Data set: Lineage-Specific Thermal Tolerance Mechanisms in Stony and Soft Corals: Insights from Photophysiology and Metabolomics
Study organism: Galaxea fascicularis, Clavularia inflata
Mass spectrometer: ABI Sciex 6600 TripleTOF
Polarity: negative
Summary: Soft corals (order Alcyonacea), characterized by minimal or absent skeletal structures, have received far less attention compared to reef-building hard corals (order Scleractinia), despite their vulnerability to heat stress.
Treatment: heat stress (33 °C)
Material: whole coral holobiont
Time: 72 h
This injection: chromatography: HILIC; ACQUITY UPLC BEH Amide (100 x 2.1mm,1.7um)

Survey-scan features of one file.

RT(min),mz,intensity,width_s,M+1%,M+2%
0.08,92.025,2.0e7,4,-,-
0.15,90.010,1.9e7,3,-,-
0.16,83.025,2.0e7,7,-,-
0.21,85.004,9.4e7,15,-,-
0.23,90.010,1.6e7,3,-,-
0.24,92.025,2.4e7,11,-,-
0.24,83.025,2.1e7,7,-,-
0.32,397.920,1.2e7,3,-,-
0.33,413.893,1.9e8,3,-,-
0.33,282.070,1.7e8,3,27,-
0.33,414.891,1.7e8,3,-,-
0.33,283.068,1.3e8,3,27,-
0.33,412.894,1.2e8,3,27,-
0.33,415.889,1.0e8,3,-,-
0.33,395.904,5.4e7,3,28,-
0.33,414.394,4.4e7,3,-,-
0.33,415.393,4.1e7,3,-,-
0.33,411.896,4.0e7,3,-,-
0.33,394.906,3.8e7,3,25,-
0.33,416.888,3.7e7,3,27,-
0.33,396.902,3.7e7,3,24,-
0.33,337.983,3.5e7,3,24,-
0.33,338.981,2.8e7,3,22,-
0.33,641.676,2.8e7,3,-,-
0.33,720.585,2.7e7,3,-,-
0.33,284.066,2.5e7,3,23,-
0.33,642.674,2.5e7,3,41,-
0.33,416.391,2.3e7,3,43,-
0.33,721.584,2.3e7,3,58,30
0.33,640.676,2.2e7,3,-,-
0.33,397.901,1.7e7,3,-,-
0.33,336.985,1.4e7,3,29,-
0.33,339.979,1.4e7,3,22,-
0.33,393.908,1.4e7,3,24,-
0.33,718.587,1.3e7,3,-,-
0.33,748.835,1.3e7,3,21,88
0.33,349.905,1.3e7,3,-,-
0.33,639.677,1.3e7,3,40,-
0.33,417.886,1.2e7,3,-,-
0.34,247.101,5.2e7,3,22,-
0.34,253.101,4.9e7,3,28,-
0.34,719.586,2.0e7,3,-,-
0.35,476.982,2.6e8,3,18,69
0.35,474.985,1.6e8,3,17,-
0.35,510.943,9.2e7,3,18,86
0.35,480.975,6.1e7,3,17,18
0.35,508.946,4.8e7,3,-,-
0.35,254.109,4.2e7,3,27,-
0.35,514.937,3.3e7,3,18,26
0.35,666.060,1.3e7,3,43,-
0.36,274.983,2.7e7,3,22,-
0.36,273.984,1.9e7,3,-,-
0.36,98.949,1.8e7,2,-,-
0.36,235.073,1.6e7,3,-,-
0.36,275.981,1.4e7,3,-,-
0.37,363.185,2.8e7,3,42,-
0.37,92.025,2.2e7,14,-,-
0.37,471.016,1.1e7,3,-,-
0.39,200.986,9.5e7,3,7,-
0.39,261.008,2.3e7,3,-,-
0.39,187.007,1.5e7,2,-,-
0.40,477.305,4.2e8,3,32,-
0.40,465.305,4.1e8,3,29,3
0.40,292.172,3.3e8,3,31,-
0.40,265.148,2.5e8,3,13,-
0.40,493.336,2.2e8,3,33,-
0.40,491.320,1.2e8,3,32,-
0.40,293.179,1.0e8,3,18,-
0.40,479.322,6.6e7,3,36,-
0.40,282.969,6.5e7,3,-,-
0.40,421.227,5.6e7,3,26,-
0.40,374.904,5.1e7,3,-,-
0.40,230.997,4.7e7,3,-,-
0.40,309.174,4.6e7,3,-,-
0.40,284.965,2.8e7,3,-,-
0.40,575.436,2.4e7,3,34,-
0.40,337.206,1.9e7,3,-,-
0.40,325.129,1.8e7,3,-,-
0.40,293.170,1.8e7,3,54,-
0.40,285.163,1.7e7,3,-,-
0.40,505.394,1.7e7,3,30,-
0.40,463.289,1.6e7,3,-,-
0.40,585.351,1.1e7,3,-,-
0.41,475.347,2.5e8,3,30,3
0.41,270.140,1.4e8,3,29,-
0.41,278.155,1.1e8,3,32,-
0.41,216.981,8.9e7,5,8,5
0.41,209.085,4.5e7,3,9,-
0.41,489.362,4.4e7,3,25,-
0.41,285.154,4.1e7,3,32,-
0.41,353.200,2.5e7,2,-,-
0.41,291.164,1.6e7,4,42,-
0.41,264.140,1.5e7,3,29,-
0.41,461.331,1.4e7,3,38,-
0.42,277.148,3.2e9,3,30,-
0.42,284.156,5.1e8,3,30,-
0.42,278.146,1.9e8,3,41,-
0.42,555.303,1.0e8,3,28,7
0.42,250.125,3.5e7,3,22,-
0.42,577.285,3.1e7,3,30,7
